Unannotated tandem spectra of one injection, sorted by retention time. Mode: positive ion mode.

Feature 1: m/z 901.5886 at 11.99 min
591.2593:1.00
623.2866:0.56
901.5886:0.47
592.2611:0.38
624.2892:0.23
622.2762:0.22
563.2609:0.18
869.5639:0.17
593.2668:0.12
531.2314:0.12
870.5592:0.12
564.2665:0.09
559.2374:0.06
590.2534:0.06
560.2324:0.06
625.2787:0.05
532.2310:0.05
899.7687:0.03
565.2665:0.03

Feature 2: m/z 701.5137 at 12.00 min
293.1251:1.00
701.5134:0.83
294.1287:0.17

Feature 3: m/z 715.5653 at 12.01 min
715.5654:1.00
315.1839:0.56
333.1971:0.26
713.5455:0.16
316.1860:0.15
697.5527:0.13
349.1905:0.09
334.2008:0.07
698.5615:0.05
369.3457:0.05
712.5305:0.04
331.1788:0.04
350.1955:0.04
713.3525:0.03
332.1825:0.03
699.5604:0.03
317.1955:0.03
147.0959:0.02
97.0750:0.02
201.1501:0.02
589.4485:0.02
175.1283:0.02

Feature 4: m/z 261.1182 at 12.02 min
261.1184:1.00
259.1091:0.13
175.0334:0.05

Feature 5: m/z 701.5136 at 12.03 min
293.1248:1.00
701.5131:0.92
294.1287:0.16

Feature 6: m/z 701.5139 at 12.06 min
293.1250:1.00
701.5130:0.85
294.1283:0.16

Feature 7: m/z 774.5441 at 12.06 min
731.5009:1.00
774.5466:0.89
163.9888:0.55
772.5755:0.45
732.5022:0.41
633.5222:0.36
307.2891:0.25
120.9417:0.23
463.2173:0.22
634.5217:0.16
771.6269:0.10
733.5070:0.08
184.0518:0.07
611.5417:0.07
145.9753:0.06
464.2203:0.05
414.2753:0.05
203.1600:0.05
445.2670:0.05
95.0590:0.05
101.0438:0.04
651.5488:0.04
109.0759:0.04
121.0769:0.04
308.2960:0.04
652.5317:0.04
149.1126:0.04
389.2604:0.03
631.4377:0.03
427.2557:0.03

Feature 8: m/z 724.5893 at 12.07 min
722.5606:1.00
724.5816:0.38
685.4341:0.28
104.0804:0.22
409.3770:0.20
315.1806:0.19
239.1126:0.17
686.4402:0.14
311.2622:0.13
221.1012:0.11
345.1993:0.11
333.1991:0.10
410.3795:0.09
297.2459:0.07
149.1069:0.06
240.1160:0.06
187.1315:0.06
175.1268:0.06
271.1392:0.05
721.5392:0.05
269.2113:0.05
95.0602:0.05
587.5535:0.05
253.1321:0.05
226.9385:0.04
267.1430:0.04
721.4317:0.04
325.1439:0.04
687.4486:0.04
722.3546:0.04
319.1831:0.04
173.1099:0.04
722.4095:0.04
132.0770:0.04
317.1614:0.04

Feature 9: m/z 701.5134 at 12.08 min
293.1250:1.00
701.5137:0.79
294.1286:0.14

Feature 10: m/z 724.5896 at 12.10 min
722.5629:1.00
685.4352:0.33
724.5792:0.23
686.4351:0.19
409.3761:0.18
315.1846:0.16
95.0588:0.11
255.1952:0.10
226.9367:0.10
178.0884:0.09
132.0814:0.08
345.1912:0.08
721.4720:0.07
361.2278:0.06
687.4398:0.06
377.3121:0.06
121.0756:0.06
149.1127:0.05
257.2058:0.05
471.3149:0.05
339.1856:0.05
601.4500:0.05
175.1245:0.05
221.1008:0.05
145.0786:0.05
72.9989:0.05
410.3843:0.05
437.2131:0.05
158.9429:0.04
81.0397:0.04
347.2070:0.04
389.0247:0.04
665.4828:0.04

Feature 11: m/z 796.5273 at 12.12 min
796.5258:1.00
184.0552:0.17
167.9603:0.10
185.9714:0.05
753.4860:0.03
735.4820:0.02
226.0069:0.02
794.6030:0.01
349.2019:0.01
371.2483:0.01
737.5487:0.01
754.4983:0.01
146.9604:0.01
794.6638:0.01
793.6703:0.01
185.0579:0.01
132.0787:0.01
738.5293:0.01
780.6403:0.01
124.9119:0.01
794.5427:0.01
216.9072:0.01
792.6475:0.01
736.5257:0.01
603.4569:0.01
389.2590:0.01
104.0794:0.01
589.5477:0.01

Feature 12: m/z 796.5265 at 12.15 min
796.5261:1.00
184.0549:0.26
167.9604:0.08
185.9720:0.04
753.4863:0.04
185.0585:0.02
349.2013:0.02
361.2663:0.01
754.4896:0.01
124.9144:0.01
104.0816:0.01
794.6013:0.01
226.0057:0.01
793.6696:0.01
146.9605:0.01
735.5329:0.01
755.4901:0.01
794.6666:0.01

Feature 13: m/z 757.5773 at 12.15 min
757.5775:1.00
349.1904:0.75
350.1945:0.14
689.4954:0.11
362.2699:0.09
363.2735:0.08
361.2660:0.08
184.0537:0.06
690.5036:0.05
755.5674:0.03
755.5970:0.02
393.2938:0.02
392.2851:0.02

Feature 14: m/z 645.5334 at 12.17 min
520.5057:1.00
502.4954:0.95
264.2558:0.72
521.5103:0.41
503.4987:0.36
280.2520:0.29
265.2590:0.15
522.5114:0.09
518.4919:0.08
500.4805:0.07
504.5019:0.07
627.5225:0.06
281.2551:0.06
262.2397:0.05
256.2516:0.04
121.0758:0.04

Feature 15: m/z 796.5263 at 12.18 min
796.5261:1.00
184.0546:0.81
167.9598:0.09
185.9715:0.04
185.0580:0.04
753.4871:0.04
104.0807:0.03

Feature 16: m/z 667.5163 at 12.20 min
667.5155:1.00
147.9917:0.94
560.5009:0.86
542.4888:0.75
561.5037:0.35
543.4918:0.24
129.9797:0.17
665.5017:0.08
558.4842:0.07
540.4718:0.07
562.5079:0.07
544.4988:0.05
226.9361:0.05
101.9456:0.03
559.4880:0.03

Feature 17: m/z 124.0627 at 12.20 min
124.0627:1.00
83.0314:0.38
107.0343:0.19
106.0383:0.08
122.0734:0.06
80.0218:0.05
81.0284:0.03
94.0366:0.03
77.0093:0.03
95.0333:0.03
79.0238:0.02
96.0415:0.02
65.9995:0.02

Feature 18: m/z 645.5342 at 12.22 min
520.5063:1.00
502.4958:0.95
264.2558:0.80
521.5104:0.39
503.4986:0.39
280.2518:0.34
265.2596:0.18
518.4916:0.10
500.4791:0.10
262.2407:0.07
504.5023:0.07
522.5135:0.07
281.2556:0.07
627.5245:0.04
501.4835:0.04
256.2510:0.04
519.4928:0.04
121.0771:0.04
126.0076:0.03

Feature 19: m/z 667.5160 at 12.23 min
147.9920:1.00
667.5159:0.98
560.4989:0.81
542.4882:0.80
561.5038:0.33
543.4929:0.27
129.9792:0.14
665.5016:0.10
558.4850:0.09
540.4737:0.09
226.9351:0.06
562.5061:0.06
544.4988:0.04
559.4857:0.04

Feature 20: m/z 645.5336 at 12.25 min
520.5065:1.00
502.4954:0.97
264.2556:0.84
503.4982:0.39
280.2515:0.38
521.5093:0.37
265.2591:0.15
500.4791:0.12
518.4890:0.12
262.2403:0.09
522.5137:0.08
281.2539:0.06
504.5021:0.06
627.5220:0.06
501.4835:0.05
121.0769:0.05
519.4948:0.04
135.0945:0.04
256.2502:0.04

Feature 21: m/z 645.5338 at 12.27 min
520.5065:1.00
502.4959:1.00
264.2559:0.86
503.4996:0.38
521.5099:0.38
280.2522:0.37
265.2593:0.17
518.4911:0.17
500.4800:0.16
262.2410:0.10
522.5143:0.07
281.2556:0.07
504.5009:0.06
501.4830:0.06
519.4935:0.05
256.2510:0.05
627.5220:0.04
121.0773:0.04
126.0078:0.04
135.0935:0.03
95.0582:0.03
97.0742:0.03

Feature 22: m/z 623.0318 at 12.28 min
623.0320:1.00
540.0043:0.74
477.9855:0.26
558.0159:0.24
393.9639:0.16
475.9900:0.14
455.9838:0.14
415.9669:0.09
541.0096:0.09
413.9713:0.08
331.9457:0.07
351.9502:0.05
289.9315:0.05
478.9844:0.04
457.9798:0.03

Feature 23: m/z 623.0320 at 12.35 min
623.0324:1.00
540.0042:0.83
477.9857:0.30
558.0152:0.27
475.9901:0.18
455.9834:0.18
393.9641:0.17
413.9723:0.12
415.9671:0.12
331.9453:0.09
541.0068:0.09
351.9517:0.08
457.9782:0.05
289.9326:0.05
353.9477:0.04
287.9354:0.04
373.9560:0.04
478.9847:0.04
291.9283:0.04

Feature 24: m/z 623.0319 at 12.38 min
623.0320:1.00
540.0039:0.83
477.9851:0.32
558.0153:0.30
393.9643:0.21
475.9900:0.19
455.9838:0.17
413.9711:0.12
415.9665:0.11
331.9447:0.10
541.0065:0.09
351.9534:0.07
289.9322:0.06
457.9785:0.05
353.9478:0.05
478.9825:0.04
373.9573:0.04
291.9272:0.04
269.9248:0.04
290.9165:0.04

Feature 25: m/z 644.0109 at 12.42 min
327.2209:1.00
644.0084:0.85
502.4935:0.82
520.5085:0.80
264.2563:0.70
339.1825:0.46
343.2163:0.40
341.2016:0.38
521.5123:0.29
325.2041:0.26
328.2230:0.25
503.4968:0.22
280.2470:0.20
266.9005:0.13
214.8967:0.12
326.2106:0.12
340.1848:0.10
232.9169:0.10
500.4809:0.10
265.2535:0.09
342.2040:0.09
174.8874:0.08
230.8765:0.08
501.4827:0.08
262.2442:0.07
602.0266:0.07
281.2532:0.06
344.2183:0.06
318.8677:0.06
206.9085:0.06
362.8802:0.06
555.0999:0.06
522.5181:0.05
405.1861:0.05
519.4873:0.05
204.8714:0.05

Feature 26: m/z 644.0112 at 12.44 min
327.2209:1.00
644.0121:0.77
520.5065:0.38
341.1994:0.36
502.4962:0.35
343.2156:0.31
264.2547:0.29
325.2035:0.27
339.1862:0.23
503.4948:0.19
521.5080:0.11
326.2053:0.11
323.1843:0.11
280.2530:0.09
500.4826:0.09
262.2435:0.08
622.0227:0.08
328.2227:0.08
214.9019:0.07
342.2057:0.07
340.1852:0.07
248.8868:0.06
602.0208:0.06
501.4798:0.06
405.1810:0.05
281.2597:0.05
344.2169:0.05
518.4892:0.05
265.2559:0.04
230.8747:0.04
188.8977:0.04
282.8938:0.04
174.8844:0.04
90.9499:0.03
318.8615:0.03
522.5174:0.03

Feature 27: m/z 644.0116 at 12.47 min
327.2204:1.00
644.0109:0.97
339.1840:0.51
343.2153:0.43
341.2003:0.40
325.2038:0.24
328.2237:0.19
502.4960:0.16
520.5024:0.13
342.2061:0.12
264.2528:0.12
344.2215:0.11
340.1862:0.09
323.1895:0.08
326.2020:0.07
345.2277:0.06
260.8751:0.06
622.0309:0.05
518.4892:0.05
280.2520:0.04
419.1908:0.03

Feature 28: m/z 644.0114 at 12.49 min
327.2200:1.00
644.0092:0.92
339.1851:0.39
341.1995:0.35
343.2165:0.33
325.2046:0.27
328.2241:0.18
520.5102:0.12
342.2023:0.11
326.2054:0.10
264.2516:0.09
337.1674:0.07
502.4961:0.07
344.2197:0.07
622.0323:0.07
133.0791:0.06
340.1870:0.06
503.5048:0.05
95.0591:0.05
602.0281:0.05
280.2537:0.05
230.8739:0.04
232.9099:0.04
147.0960:0.04
357.1978:0.04
500.4756:0.04
389.1975:0.03
159.0966:0.03
329.2321:0.03

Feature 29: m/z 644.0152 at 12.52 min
327.2216:1.00
644.0146:0.51
343.2170:0.33
341.2030:0.32
339.1839:0.30
325.2055:0.26
328.2258:0.17
329.2355:0.06
323.1900:0.06
502.4962:0.06
342.2000:0.05
326.2115:0.05
344.2221:0.05
520.5139:0.04
622.0357:0.04
340.1926:0.04
602.0219:0.03
280.2618:0.03
337.1689:0.03

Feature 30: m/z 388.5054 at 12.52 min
327.2230:1.00
386.2345:0.55
343.1796:0.22
328.2256:0.21
361.2028:0.13
133.9495:0.12
134.9429:0.11
362.2025:0.10
325.2079:0.09
371.1805:0.09
326.2102:0.09
277.1407:0.08
293.1249:0.08
329.2332:0.07
372.1929:0.07
193.0638:0.07
245.1063:0.07
311.8451:0.07
330.8774:0.07
307.9847:0.06
135.0949:0.06
291.3041:0.06
303.8530:0.06
182.9914:0.06
338.3098:0.06
353.7984:0.06
295.9682:0.06
334.9200:0.05
233.0699:0.05
272.9184:0.05

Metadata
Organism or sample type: Sarcophyton glaucum
MS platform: maXis
Study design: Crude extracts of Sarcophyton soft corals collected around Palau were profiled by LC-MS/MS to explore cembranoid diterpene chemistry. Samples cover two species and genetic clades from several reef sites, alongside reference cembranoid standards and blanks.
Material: soft coral crude extract
Setting: Pinchers
Strain: S. glaucum clade D
Method: C18 reverse phase, ESI positive, maXis
Extract: dichloromethane-methanol (1:1)
Latitude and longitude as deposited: 7.34 N, 134.43 E
Title: Sarcophyton coral samples from Palau
Tags: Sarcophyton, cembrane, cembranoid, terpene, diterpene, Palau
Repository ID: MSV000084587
